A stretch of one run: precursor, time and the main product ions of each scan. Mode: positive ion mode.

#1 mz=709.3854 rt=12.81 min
{"ms2": [[226.953, 999], [265.962, 840], [709.386, 697], [162.943, 417], [158.965, 412], [298.978, 368], [663.451, 357], [464.916, 351], [369.993, 335], [200.951, 318], [379.924, 313], [404.910, 313], [437.185, 313], [576.874, 307]]}

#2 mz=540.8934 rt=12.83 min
{"ms2": [[200.954, 999], [135.004, 420], [158.964, 397], [201.957, 319], [226.948, 277], [100.116, 228], [265.970, 211], [380.867, 205], [277.108, 192], [165.053, 185], [265.109, 179], [471.341, 179], [537.637, 179], [202.991, 172]]}

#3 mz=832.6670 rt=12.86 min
{"ms2": [[832.670, 999], [226.953, 791], [421.906, 205], [270.987, 188], [766.585, 188], [362.928, 180], [708.866, 180], [353.928, 171], [294.928, 168], [355.037, 168], [479.320, 168], [265.963, 166], [446.900, 166], [286.940, 160]]}

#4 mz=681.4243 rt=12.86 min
{"ms2": [[681.427, 999], [381.147, 282], [158.964, 215], [135.002, 211], [200.954, 199], [270.983, 192], [226.950, 173], [362.928, 144], [343.131, 138], [151.131, 119], [437.205, 119], [458.174, 119], [570.824, 119], [409.177, 117]]}

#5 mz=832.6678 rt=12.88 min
{"ms2": [[832.668, 999], [226.953, 559], [362.930, 304], [420.892, 272], [422.884, 265], [200.951, 251], [791.393, 224], [294.937, 213], [125.019, 210], [225.149, 210], [496.140, 210], [767.579, 206], [158.966, 199], [241.104, 199]]}

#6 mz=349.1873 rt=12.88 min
{"ms2": [[349.185, 999], [188.072, 259], [150.134, 224], [347.276, 224], [129.988, 204], [237.013, 174]]}

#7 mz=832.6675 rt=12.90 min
{"ms2": [[832.671, 999], [226.952, 752], [270.983, 466], [420.899, 427], [472.906, 408], [265.964, 392], [498.904, 266], [158.967, 262], [216.918, 255], [488.882, 251], [703.820, 243], [181.026, 239], [303.184, 227], [371.380, 227]]}

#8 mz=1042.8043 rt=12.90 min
{"ms2": [[226.952, 999], [702.868, 752], [498.906, 694], [566.893, 621], [362.932, 587], [158.961, 543], [634.877, 524], [771.844, 422], [270.982, 325], [874.762, 310], [336.929, 306], [294.935, 291], [500.917, 286], [383.176, 281]]}

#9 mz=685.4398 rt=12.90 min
{"ms2": [[685.439, 999], [265.965, 411], [226.952, 304], [682.425, 247], [381.136, 204], [355.075, 179], [683.420, 177], [404.908, 167], [381.302, 157], [230.931, 152], [617.519, 150], [626.795, 147], [274.003, 145], [366.929, 142]]}

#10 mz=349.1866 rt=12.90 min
{"ms2": [[349.185, 999], [347.206, 312], [165.091, 301], [240.059, 196], [341.114, 148], [334.260, 122], [226.144, 32]]}

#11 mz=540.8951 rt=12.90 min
{"ms2": [[200.955, 999], [135.003, 375], [158.965, 247], [243.938, 146], [255.286, 146], [129.996, 135], [222.982, 126], [422.855, 123], [243.060, 121], [354.216, 121], [270.977, 119], [282.320, 119], [244.984, 117], [112.891, 115]]}

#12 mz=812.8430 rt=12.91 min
{"ms2": [[150.129, 999], [226.954, 223], [362.927, 202], [540.894, 195], [469.939, 162], [265.962, 130], [608.887, 130], [151.131, 119], [235.093, 109], [809.590, 107], [610.907, 103], [430.915, 88], [264.277, 80], [630.629, 80]]}

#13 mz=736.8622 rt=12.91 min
{"ms2": [[226.951, 999], [430.918, 479], [362.934, 394], [294.941, 343], [381.296, 265], [670.620, 251], [289.051, 217], [273.111, 206], [566.895, 206], [498.921, 203], [175.956, 195], [469.955, 195], [507.298, 195], [465.221, 184]]}

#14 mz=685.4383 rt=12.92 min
{"ms2": [[685.436, 999], [226.954, 820], [158.965, 674], [683.429, 522], [617.518, 408], [383.139, 339], [682.431, 339], [200.950, 298], [300.132, 289], [390.887, 289], [333.952, 275], [282.270, 266], [555.377, 252], [227.962, 243]]}

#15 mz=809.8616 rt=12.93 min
{"ms2": [[150.130, 999], [226.952, 797], [200.953, 368], [265.962, 352], [208.009, 266], [469.931, 260], [709.380, 250], [404.922, 229], [184.071, 226], [751.550, 202], [401.940, 200], [197.086, 195], [264.262, 192], [556.860, 192]]}

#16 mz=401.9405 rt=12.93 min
{"ms2": [[129.987, 999], [198.982, 250], [280.881, 245], [400.311, 245], [386.179, 240], [226.952, 236], [340.361, 203], [400.268, 179], [125.024, 174]]}

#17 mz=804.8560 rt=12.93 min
{"ms2": [[226.952, 999], [430.916, 466], [158.966, 454], [362.926, 319], [242.932, 223], [200.120, 214], [336.925, 188], [146.978, 182], [209.084, 182], [598.843, 176], [294.938, 173], [652.922, 170], [634.885, 167], [796.788, 167]]}

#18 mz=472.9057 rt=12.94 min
{"ms2": [[135.003, 999], [200.955, 879], [471.326, 871], [158.962, 785], [174.147, 512], [226.961, 512], [129.987, 487], [209.078, 487], [302.848, 478], [176.059, 452], [268.017, 444], [132.961, 427], [242.914, 427], [265.965, 401]]}

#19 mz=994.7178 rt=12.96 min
{"ms2": [[226.954, 999], [362.929, 496], [652.920, 374], [994.713, 350], [994.721, 350], [587.834, 241], [430.993, 238], [430.916, 231], [294.943, 228], [166.057, 221], [467.228, 207], [634.911, 207], [583.870, 200], [158.965, 190]]}

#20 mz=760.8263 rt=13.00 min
{"ms2": [[226.954, 999], [158.963, 818], [352.897, 439], [362.927, 402], [430.913, 342], [184.079, 335], [421.910, 292], [294.940, 251], [227.955, 245], [420.897, 228], [159.969, 208], [216.922, 208], [663.870, 208], [370.334, 205]]}

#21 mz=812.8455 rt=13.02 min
{"ms2": [[150.129, 999], [226.954, 767], [810.603, 487], [608.882, 384], [151.132, 366], [430.909, 350], [404.919, 317], [540.887, 311], [474.957, 299], [537.917, 250], [498.904, 241], [472.908, 228], [808.589, 225], [406.954, 216]]}

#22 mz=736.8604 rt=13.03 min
{"ms2": [[226.954, 999], [362.931, 463], [158.969, 446], [498.915, 281], [242.923, 264], [430.915, 220], [381.288, 209], [378.916, 206], [464.968, 192], [465.223, 189], [532.876, 189], [623.973, 189], [728.822, 189], [695.513, 185]]}

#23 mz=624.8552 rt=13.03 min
{"ms2": [[226.955, 999], [216.925, 670], [200.954, 482], [158.966, 388], [254.284, 344], [265.968, 326], [622.029, 304], [404.912, 294], [218.918, 282], [176.077, 222], [207.109, 219], [283.995, 194], [556.841, 194], [286.903, 188]]}

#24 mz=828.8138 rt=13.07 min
{"ms2": [[226.954, 999], [430.917, 406], [336.927, 227], [270.980, 217], [693.853, 199], [566.893, 192], [380.964, 189], [488.910, 184], [556.862, 181], [184.075, 179], [826.655, 176], [558.870, 164], [608.770, 158], [692.848, 156]]}

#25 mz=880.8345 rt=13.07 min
{"ms2": [[226.951, 999], [472.901, 724], [608.894, 596], [430.921, 472], [537.914, 416], [540.895, 412], [741.891, 339], [744.845, 330], [676.832, 317], [604.834, 313], [810.602, 291], [606.935, 287], [522.594, 283], [404.932, 270]]}

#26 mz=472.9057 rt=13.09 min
{"ms2": [[200.953, 999], [226.949, 255], [278.926, 248], [265.959, 233], [203.062, 210], [135.002, 206], [129.986, 202], [405.821, 195], [132.986, 191], [312.884, 187], [413.293, 183], [158.963, 164], [202.085, 160], [470.279, 160]]}

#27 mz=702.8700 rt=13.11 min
{"ms2": [[226.952, 999], [362.929, 308], [184.075, 161], [294.940, 153], [158.964, 135], [430.916, 86], [227.955, 71], [339.292, 63]]}

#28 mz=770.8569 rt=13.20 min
{"ms2": [[226.953, 999], [362.929, 494], [430.918, 332], [184.075, 231], [158.964, 200], [768.580, 143], [294.942, 108], [708.502, 100], [164.011, 91], [498.910, 76], [767.570, 73], [146.982, 61], [183.091, 60], [566.888, 60]]}

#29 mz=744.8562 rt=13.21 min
{"ms2": [[226.952, 999], [472.908, 739], [404.921, 613], [540.890, 600], [336.928, 537], [184.077, 516], [430.926, 489], [200.953, 441], [605.558, 398], [158.968, 302], [294.945, 296], [474.935, 278], [473.916, 257], [650.874, 253]]}

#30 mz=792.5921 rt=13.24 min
{"ms2": [[184.077, 999], [792.594, 991], [226.951, 785], [727.564, 493], [606.557, 473], [733.512, 465], [790.637, 370], [605.558, 354], [735.539, 350], [164.011, 341], [724.554, 312], [590.826, 292], [597.499, 284], [781.765, 271]]}

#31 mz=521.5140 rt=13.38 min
{"ms2": [[405.477, 999], [460.851, 914], [499.007, 914], [434.803, 877], [465.504, 865], [498.491, 865], [418.284, 840], [424.465, 828], [453.339, 828], [200.986, 804], [302.924, 792], [311.881, 792], [430.225, 792], [430.407, 779]]}

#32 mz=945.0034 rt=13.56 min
{"ms2": [[396.133, 999], [428.188, 986], [136.077, 770], [940.538, 716], [765.072, 661], [326.192, 594], [830.134, 580], [120.078, 567], [506.259, 567], [855.067, 567], [945.016, 567], [181.155, 554], [804.108, 554], [830.645, 513]]}

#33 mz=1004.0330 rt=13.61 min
{"ms2": [[943.999, 999], [884.637, 418], [234.139, 327], [944.974, 307], [585.265, 287], [854.776, 281], [895.616, 274], [946.016, 274], [734.868, 268], [395.112, 235], [831.138, 235], [936.660, 235], [792.715, 229], [702.242, 222]]}

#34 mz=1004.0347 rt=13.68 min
{"ms2": [[944.005, 999], [828.816, 707], [863.322, 503], [853.119, 495], [244.125, 487], [831.402, 471], [809.433, 430], [873.738, 349], [938.616, 325], [944.161, 325], [856.237, 317], [947.021, 317], [756.678, 300], [891.095, 300]]}

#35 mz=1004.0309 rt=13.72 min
{"ms2": [[944.015, 999], [820.546, 381], [861.048, 256], [292.098, 231], [902.658, 201], [966.644, 196], [796.653, 181], [798.142, 181], [847.617, 181], [383.298, 171], [945.046, 166], [966.075, 146], [943.317, 135], [944.966, 115]]}

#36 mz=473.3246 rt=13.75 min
{"ms2": [[473.321, 999], [200.063, 595], [398.851, 345], [332.818, 264], [402.333, 246], [357.803, 236], [396.847, 225], [383.372, 218], [419.323, 218], [432.868, 215], [202.062, 208], [220.943, 208], [335.335, 208], [288.899, 204]]}

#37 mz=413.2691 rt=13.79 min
{"ms2": [[316.857, 999], [334.865, 999], [292.914, 737], [370.890, 582], [274.902, 437], [317.855, 373], [311.358, 369], [314.861, 364], [318.848, 359], [360.919, 340], [363.009, 330], [404.796, 325], [364.402, 320], [251.090, 315]]}

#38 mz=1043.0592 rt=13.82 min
{"ms2": [[943.994, 999], [950.985, 623], [1005.979, 598], [944.990, 495], [843.652, 393], [945.035, 324], [1024.612, 324], [905.746, 299], [938.043, 299], [963.584, 299], [866.593, 290], [817.624, 282], [921.180, 273], [872.603, 222]]}

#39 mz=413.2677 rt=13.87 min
{"ms2": [[334.860, 999], [316.849, 668], [370.887, 662], [310.922, 477], [350.872, 433], [352.877, 395], [368.895, 360], [314.861, 350], [292.902, 251], [335.871, 248], [274.210, 245], [288.220, 245], [328.384, 213], [184.073, 207]]}

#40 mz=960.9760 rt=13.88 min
{"ms2": [[957.996, 999], [828.638, 944], [644.002, 817], [794.307, 799], [283.184, 781], [825.553, 727], [826.623, 727], [851.602, 708], [865.978, 690], [871.193, 636], [337.276, 327], [309.762, 109]]}

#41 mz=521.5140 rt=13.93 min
{"ms2": [[452.001, 999], [436.847, 814], [480.489, 739], [408.834, 680], [444.840, 630], [318.943, 613], [395.486, 604], [476.584, 604], [464.492, 588], [510.000, 588], [387.851, 579], [457.331, 579], [395.817, 571], [151.123, 537]]}

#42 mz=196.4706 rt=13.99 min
{"ms2": [[174.972, 999], [156.963, 747], [138.952, 630], [120.951, 491], [125.944, 356], [157.964, 339], [164.966, 308], [134.946, 282], [150.957, 282], [176.937, 282], [116.930, 274], [97.992, 256], [174.994, 248], [180.932, 243]]}

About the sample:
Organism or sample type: Homo sapiens
MS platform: maXis
This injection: method: Bruker maXis qTOF, positive mode, LC-MS/MS; material: sputum; clinical group: cystic fibrosis; extract: ethyl acetate then methanol
Dataset: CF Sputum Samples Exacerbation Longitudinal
